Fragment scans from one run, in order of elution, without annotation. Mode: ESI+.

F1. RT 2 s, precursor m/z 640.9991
[602.0172 100] [332.9532 25] [337.0104 23] [562.0283 22] [435.9868 21] [539.9970 21] [308.8811 21] [215.9012 20] [251.8911 20] [267.0956 20]

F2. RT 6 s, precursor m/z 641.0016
[602.0182 100] [603.0251 40] [513.3845 35] [518.0082 34] [455.9885 29] [277.9157 25] [351.9988 23] [456.2977 23] [379.9914 23] [434.8334 23]

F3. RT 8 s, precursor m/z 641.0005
[602.0245 100] [518.0127 28] [622.0162 25] [629.3178 24] [111.0778 24] [543.0229 24] [598.3034 24] [521.4706 23] [537.1823 22] [602.9517 22]

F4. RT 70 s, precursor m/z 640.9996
[602.0211 100] [603.0430 44] [455.4616 39] [518.0135 39] [637.9679 36] [586.7181 35] [602.1528 34] [427.9006 34] [551.8470 33] [436.0325 33]

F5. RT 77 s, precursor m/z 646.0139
[644.0090 100] [602.0109 13] [303.8906 10] [124.9931 9] [444.1275 9] [460.1491 9] [265.0070 9] [427.9167 9] [526.7821 9] [550.9875 9]

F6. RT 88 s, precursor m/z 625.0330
[622.0283 100] [623.0303 35] [540.0059 13] [393.9696 6] [477.9879 5] [475.9921 5] [558.0164 4] [541.0067 4] [415.9713 4] [331.9533 3]

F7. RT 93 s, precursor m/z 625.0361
[622.0284 100] [623.0306 33] [540.0047 12] [477.9884 6] [541.0080 4] [558.0152 4] [475.9927 3] [393.9698 3] [455.9869 3]

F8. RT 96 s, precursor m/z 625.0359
[622.0286 100] [623.0310 30] [540.0054 14] [477.9880 6] [558.0154 5] [393.9691 4] [541.0070 4] [475.9927 4] [413.9750 3] [455.9861 3]

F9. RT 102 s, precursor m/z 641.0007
[602.0204 100] [582.0178 48] [603.0263 45] [601.6048 40] [561.9902 39] [228.9677 34] [300.9931 31] [522.7742 30] [567.0256 30] [466.8906 30]

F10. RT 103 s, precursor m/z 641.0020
[602.0212 100] [582.0098 49] [270.0180 46] [308.0708 43] [529.9125 42] [125.9953 41] [402.0162 40] [562.4099 36] [298.9925 36] [477.8100 34]

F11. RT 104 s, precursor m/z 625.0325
[622.0284 100] [623.0315 31] [540.0042 14] [477.9877 4] [558.0153 4] [393.9688 4] [541.0076 4] [413.9767 3]

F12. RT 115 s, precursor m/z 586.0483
[558.0189 100] [393.9796 23] [559.0222 15] [476.0010 14] [482.7944 13] [214.0098 11] [586.0520 11] [480.1507 11] [464.3898 10] [143.0057 10]

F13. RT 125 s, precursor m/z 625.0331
[622.0284 100] [623.0311 32] [540.0043 15] [477.9890 8] [558.0165 5] [475.9933 5] [541.0061 4] [393.9699 4] [455.9874 4] [415.9718 4]

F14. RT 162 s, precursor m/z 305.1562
[305.1579 100] [136.9327 12] [186.0164 11] [198.9147 11] [136.0771 11] [193.1057 11] [139.0141 11] [196.8702 11] [220.0771 11] [169.9028 10]

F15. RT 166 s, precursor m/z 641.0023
[602.0216 100] [603.0255 33] [540.0020 20] [491.0109 18] [325.9918 16] [304.9833 16] [347.9596 15] [503.0803 15] [509.8633 15] [637.9788 15]

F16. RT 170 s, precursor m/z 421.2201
[421.2208 100] [403.2033 18] [404.2106 18] [313.2021 11] [261.1247 10] [331.2127 8] [140.9989 8] [173.0134 8] [236.0127 8] [97.9913 8]

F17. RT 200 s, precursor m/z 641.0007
[602.0188 100] [603.0276 45] [582.0189 31] [85.0450 21] [327.9766 20] [562.0144 19] [123.9950 19] [443.4243 18] [455.9897 17] [374.4390 17]

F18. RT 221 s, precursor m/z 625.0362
[622.0284 100] [623.0308 37] [540.0052 14] [477.9891 6] [558.0152 5] [393.9709 4] [541.0060 4] [475.9931 4] [455.9868 3]

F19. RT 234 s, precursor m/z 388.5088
[180.1014 100] [245.1627 11] [181.1057 10] [138.0906 9] [166.0868 8] [305.1836 7] [115.9591 6] [108.0821 5] [120.0838 5] [167.0869 5]

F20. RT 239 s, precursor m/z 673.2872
[344.1730 100] [673.2835 73] [343.1650 37] [548.1967 36] [345.1744 32] [469.2550 28] [622.0300 26] [485.0467 23] [602.0066 21] [325.1489 19]

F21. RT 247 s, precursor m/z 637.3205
[344.1727 100] [343.1652 51] [637.3210 26] [512.2347 18] [602.0197 16] [622.0345 14] [88.0785 13] [290.9820 13] [407.7209 12] [437.0169 12]

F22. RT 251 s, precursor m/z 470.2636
[345.1805 100] [470.2625 57] [346.1831 22] [344.1706 10] [166.0864 9] [126.0909 8] [347.1918 7] [180.1023 6] [303.1678 5] [124.0764 4]

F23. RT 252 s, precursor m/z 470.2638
[345.1800 100] [470.2632 49] [346.1824 25] [166.0858 13] [344.1727 8] [126.0902 6] [178.0871 6] [285.1612 6] [272.1525 6] [180.1023 5]

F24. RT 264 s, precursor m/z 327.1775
[327.1768 100] [255.1162 17] [133.0714 14] [126.0944 13] [218.8447 13] [109.1024 12] [264.1437 11] [277.0811 11] [313.0636 11] [210.0093 10]

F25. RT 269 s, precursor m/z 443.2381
[443.2402 100] [426.2309 16] [425.2235 16] [116.0737 15] [299.1989 12] [146.9844 12] [290.8802 12] [377.0517 12] [307.9627 12] [241.1723 11]

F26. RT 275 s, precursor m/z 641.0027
[602.0184 100] [603.0256 24] [421.1250 19] [109.1024 16] [467.0670 16] [475.9818 16] [582.0029 16] [503.6068 15] [331.9526 15] [412.9080 15]

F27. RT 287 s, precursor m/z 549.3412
[300.1825 100] [299.1747 46] [425.2683 25] [549.3405 23] [463.2323 14] [424.2637 13] [426.2664 12] [301.1834 11] [499.2582 11] [429.2294 8]

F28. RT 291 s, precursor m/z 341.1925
[341.1923 100] [96.0526 10] [207.1124 9] [105.0701 9] [189.0877 9] [168.0965 9] [254.1206 9] [314.1693 9] [213.8938 9] [119.0833 8]

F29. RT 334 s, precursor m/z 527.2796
[527.2801 100] [411.1936 13] [431.2475 10] [449.2592 9] [429.2018 9] [450.2568 7] [358.2789 5] [455.2209 5] [441.2078 5] [409.1866 5]

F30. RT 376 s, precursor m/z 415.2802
[413.2638 100] [415.2761 54] [133.0658 39] [119.0867 29] [295.1992 21] [133.1036 20] [357.2799 19] [357.2292 18] [254.0350 18] [111.0471 18]

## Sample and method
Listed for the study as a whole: Homo sapiens, Rattus norvegicus
Instrument: maXis
Preparation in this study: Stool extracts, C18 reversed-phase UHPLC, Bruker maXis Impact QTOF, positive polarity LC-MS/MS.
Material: stool
Method: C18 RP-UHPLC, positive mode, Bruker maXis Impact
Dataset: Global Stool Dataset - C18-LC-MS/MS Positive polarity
